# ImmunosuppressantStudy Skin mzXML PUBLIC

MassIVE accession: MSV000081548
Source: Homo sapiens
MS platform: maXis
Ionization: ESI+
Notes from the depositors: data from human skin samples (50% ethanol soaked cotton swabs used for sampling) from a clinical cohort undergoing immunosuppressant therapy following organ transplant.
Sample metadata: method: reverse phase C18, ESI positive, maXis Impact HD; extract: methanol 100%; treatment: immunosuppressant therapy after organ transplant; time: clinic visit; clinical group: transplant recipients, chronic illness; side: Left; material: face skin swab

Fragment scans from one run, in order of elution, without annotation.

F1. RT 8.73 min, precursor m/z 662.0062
255.2324(203)
283.2634(10000)
284.2662(1678)
311.2939(261)

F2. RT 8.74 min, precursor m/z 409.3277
95.0864(382)
111.0754(334)
115.0583(363)
123.0181(287)
125.0808(344)
133.1009(334)
135.1199(258)
147.1203(277)
159.0807(306)
173.1041(306)
203.1815(191)
335.2968(239)
397.3015(316)
407.1970(258)
409.3272(10000)

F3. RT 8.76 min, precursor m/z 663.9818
255.2316(305)
283.2629(10000)
284.2663(1741)
311.2934(266)

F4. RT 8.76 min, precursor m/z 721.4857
87.0444(646)
177.1176(246)
211.0939(269)
227.1261(433)
228.1331(237)
239.1249(1138)
283.2634(1694)
284.2664(674)
309.2802(1016)
311.2908(1771)
312.2943(392)
321.1659(237)
378.2227(241)
409.3294(305)
415.2099(260)
421.2355(237)
423.2689(260)
465.2462(811)
466.2500(282)
505.3475(1252)
506.3498(346)
533.3760(1052)
534.3818(469)
571.3749(246)
717.4937(328)
718.4944(424)
719.4989(1876)
721.4829(10000)

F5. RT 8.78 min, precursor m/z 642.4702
211.0938(440)
283.2623(10000)
284.2651(2271)
285.2668(389)
377.2119(205)
640.4553(316)
642.4751(259)

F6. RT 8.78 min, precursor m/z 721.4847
109.0661(864)
109.1031(1152)
124.0811(955)
133.0876(890)
233.1731(694)
239.1251(1466)
240.1308(589)
249.8064(641)
283.2614(3965)
284.2630(668)
309.2755(1086)
311.2927(3901)
312.2992(890)
377.2138(681)
409.2476(628)
409.3259(615)
443.2605(628)
465.2420(2839)
505.3492(981)
506.3576(720)
533.3735(1270)
534.3929(1008)
634.8846(641)
661.4521(589)
677.4553(930)
718.4888(2461)
719.5028(2578)
721.4862(10000)

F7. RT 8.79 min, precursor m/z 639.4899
255.2321(276)
283.2624(10000)
284.2654(1832)
285.2688(268)

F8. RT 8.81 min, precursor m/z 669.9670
95.0860(168)
117.0908(136)
173.1516(385)
227.1307(150)
231.1948(209)
283.2623(353)
369.2644(217)
371.2400(203)
401.2316(144)
411.3591(181)
413.2685(166)
417.2279(276)
429.2793(268)
430.2815(156)
487.3283(180)
503.3522(126)
666.4591(4206)
666.9603(5589)
667.3652(130)
667.4613(3803)
667.9649(1718)
668.2942(144)
668.4625(470)
669.9661(10000)

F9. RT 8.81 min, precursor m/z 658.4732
95.0873(356)
109.1025(293)
115.1117(222)
117.0897(452)
173.1532(563)
175.1307(230)
255.2314(572)
283.2624(10000)
284.2661(2113)
311.2945(629)
369.2573(358)
371.2416(216)
383.2427(296)
405.2166(264)
429.2803(245)
489.3536(228)
656.4910(245)
658.4802(205)

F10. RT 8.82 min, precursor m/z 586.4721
96.0755(1205)
99.0476(1121)
107.0860(1485)
113.0804(1121)
123.1309(1065)
158.1174(1232)
163.1103(1794)
233.1145(3110)
239.2414(1177)
259.1654(1232)
261.1022(1232)
301.1468(1933)
301.1759(1373)
305.1741(1177)
317.1722(8542)
317.2726(1149)
318.1772(2521)
331.2365(1289)
332.2477(1177)
367.3576(4958)
411.3590(2185)
412.3611(1232)
438.3002(1093)
487.3242(1597)
583.4454(1625)
583.8713(1513)
584.4571(1121)
586.4758(10000)

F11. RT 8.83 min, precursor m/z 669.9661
115.1111(240)
117.0914(247)
173.1535(693)
174.1570(146)
231.1952(274)
283.2623(292)
311.2159(152)
311.2916(195)
312.2293(161)
313.2728(146)
317.1691(177)
369.2606(191)
377.2327(244)
387.2159(159)
401.2249(209)
411.3602(150)
417.2253(209)
543.3871(144)
644.4504(155)
666.4566(1298)
666.9609(2119)
667.4622(1072)
667.9637(502)
668.4493(249)
669.9666(10000)

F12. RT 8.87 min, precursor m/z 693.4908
107.0804(192)
123.0425(226)
125.0968(216)
157.1026(229)
209.1176(178)
239.1251(1527)
240.1309(178)
267.1241(226)
283.2653(394)
309.2785(472)
310.2854(250)
311.2939(787)
312.3018(216)
379.2383(188)
411.2017(181)
411.3545(178)
414.2642(181)
437.2494(1592)
438.2549(602)
455.3701(243)
477.3523(668)
478.3564(346)
511.3989(308)
533.3819(750)
534.3812(565)
690.4984(623)
691.5070(1527)
693.4915(10000)

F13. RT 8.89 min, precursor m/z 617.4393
95.0839(429)
111.0832(322)
133.0872(261)
159.1209(296)
177.0878(307)
209.0748(296)
263.1630(609)
283.2629(10000)
284.2660(2000)
307.1884(506)
311.2968(296)
318.1761(322)
319.1827(281)
331.1554(322)
331.2241(353)
333.1673(348)
334.1676(317)
335.1796(373)
361.1993(307)
361.2309(450)
363.2143(1498)
377.2187(486)
411.3624(803)
412.3604(307)
615.4236(905)
615.4730(266)
615.5845(429)
617.4383(4805)

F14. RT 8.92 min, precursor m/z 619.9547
239.2344(203)
263.1629(248)
283.2627(10000)
284.2654(2098)
285.2699(249)
311.2920(279)
617.4429(430)

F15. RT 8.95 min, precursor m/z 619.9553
255.2311(319)
283.2626(10000)
284.2656(2185)
285.2710(262)
311.2937(323)

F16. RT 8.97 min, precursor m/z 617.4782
95.0863(204)
255.2309(230)
263.1583(231)
283.2631(10000)
284.2670(2001)
285.2689(238)
311.2933(298)
615.5750(271)

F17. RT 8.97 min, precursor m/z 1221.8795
133.0866(231)
255.2302(327)
256.2410(215)
283.2625(10000)
284.2661(4031)
285.2689(923)
311.2954(563)
312.2968(283)
327.2873(345)
371.3156(265)
415.3406(379)
1216.9170(444)
1217.9307(1180)
1218.9255(916)
1219.9360(397)
1221.8770(8921)

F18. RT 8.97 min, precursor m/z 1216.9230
133.0861(267)
255.2325(488)
283.2634(10000)
284.2663(2252)
285.2678(201)
311.2946(471)
327.2899(400)
415.3408(247)
1216.9249(1114)

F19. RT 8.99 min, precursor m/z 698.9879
115.1122(211)
173.1535(771)
189.1119(178)
227.1288(107)
231.1957(351)
232.1983(175)
283.2612(505)
284.2670(202)
289.2407(113)
309.2773(120)
311.2145(140)
311.2949(364)
313.1951(126)
369.2626(333)
371.2370(210)
388.2855(106)
415.2072(128)
417.2260(320)
429.2809(217)
485.3428(164)
543.3889(146)
621.4164(120)
661.4553(107)
697.4677(117)
698.9875(10000)

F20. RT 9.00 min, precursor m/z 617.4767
255.2295(427)
283.2624(10000)
284.2656(1681)
311.2939(357)
359.2198(267)
363.2158(260)
377.2144(202)
411.3592(221)
615.5767(320)

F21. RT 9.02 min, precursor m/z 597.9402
95.0886(395)
97.0631(422)
111.0829(395)
133.0851(395)
139.0752(422)
151.1128(967)
153.0906(429)
156.1247(381)
167.1050(1301)
169.0893(436)
171.1150(457)
177.0949(375)
195.1006(1315)
196.1043(531)
239.2375(381)
255.2267(565)
259.1687(470)
277.1786(565)
278.1747(395)
283.2608(9775)
284.2637(2357)
295.1859(443)
311.2978(647)
315.1543(422)
317.1704(10000)
318.1751(668)
345.2001(756)
411.3580(2009)

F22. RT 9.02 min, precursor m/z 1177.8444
133.0847(344)
177.1093(306)
221.1364(266)
239.2363(239)
283.2609(10000)
284.2646(3525)
285.2680(919)
311.2922(357)
327.2866(439)
415.3357(201)
1172.8912(284)
1173.8918(1349)
1174.8965(831)
1175.8994(359)
1177.8453(9131)

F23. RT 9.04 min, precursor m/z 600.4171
107.0481(232)
121.1035(215)
123.1125(228)
157.1019(252)
159.1163(211)
227.1230(236)
255.2257(309)
283.2610(6357)
284.2642(1471)
285.2637(203)
311.2929(362)
315.1562(451)
316.1562(244)
317.1708(4055)
318.1733(1182)
319.1829(305)
345.2015(349)
347.2191(341)
393.3472(215)
411.3599(10000)
412.3628(3779)
413.3643(1256)
414.3654(353)
421.2318(211)
600.4173(8442)

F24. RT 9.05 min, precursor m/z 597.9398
95.0861(280)
101.0602(247)
109.1016(307)
125.0950(209)
153.0900(305)
157.1034(253)
165.0893(410)
167.1068(264)
183.1010(364)
195.1000(302)
209.1126(250)
283.2618(7075)
284.2639(1099)
311.3006(220)
315.1559(430)
317.1707(2233)
345.2036(269)
411.3599(10000)
412.3632(2766)

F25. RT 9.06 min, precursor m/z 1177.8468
133.0854(237)
163.0766(221)
177.1120(227)
255.2289(211)
283.2615(10000)
284.2650(3970)
285.2686(957)
311.2902(464)
312.2961(205)
327.2845(205)
328.2921(209)
1172.9009(251)
1173.8950(1116)
1174.9020(1114)
1175.9045(332)
1177.8468(9209)

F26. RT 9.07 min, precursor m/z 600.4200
283.2633(1614)
284.2657(405)
315.1564(389)
317.1719(5713)
318.1747(978)
411.3615(10000)
412.3640(3354)
413.3659(724)
600.4194(1986)

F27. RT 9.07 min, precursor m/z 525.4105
243.1348(181)
393.3343(144)
451.3750(1056)
452.3817(379)
453.3817(120)
522.5990(91)
523.5958(113)
525.4119(10000)

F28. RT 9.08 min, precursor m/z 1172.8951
255.2311(451)
283.2629(10000)
284.2658(1927)
285.2679(222)
311.2939(388)
327.2876(280)
415.3405(263)
1172.8929(1112)

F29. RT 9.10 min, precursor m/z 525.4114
95.0846(182)
110.0641(195)
161.1367(182)
170.9536(219)
176.1268(207)
193.0792(201)
217.1212(158)
243.1372(486)
244.0117(201)
244.1347(188)
271.1731(188)
280.1463(195)
393.3327(328)
394.3263(122)
451.3758(1459)
452.3791(766)
522.5940(310)
523.2728(146)
523.5974(608)
525.4113(10000)

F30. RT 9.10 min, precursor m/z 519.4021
85.1025(219)
93.0489(283)
101.0615(206)
115.0755(238)
119.0746(225)
127.1151(341)
131.0869(232)
151.1078(245)
217.1183(206)
263.1617(10000)
263.7606(212)
264.1638(1532)
265.1659(277)
327.2515(270)
328.2416(206)
351.1825(232)
355.2869(489)
358.2863(328)
377.2621(212)
516.3643(245)
517.3275(245)
517.3791(283)
519.4041(1924)
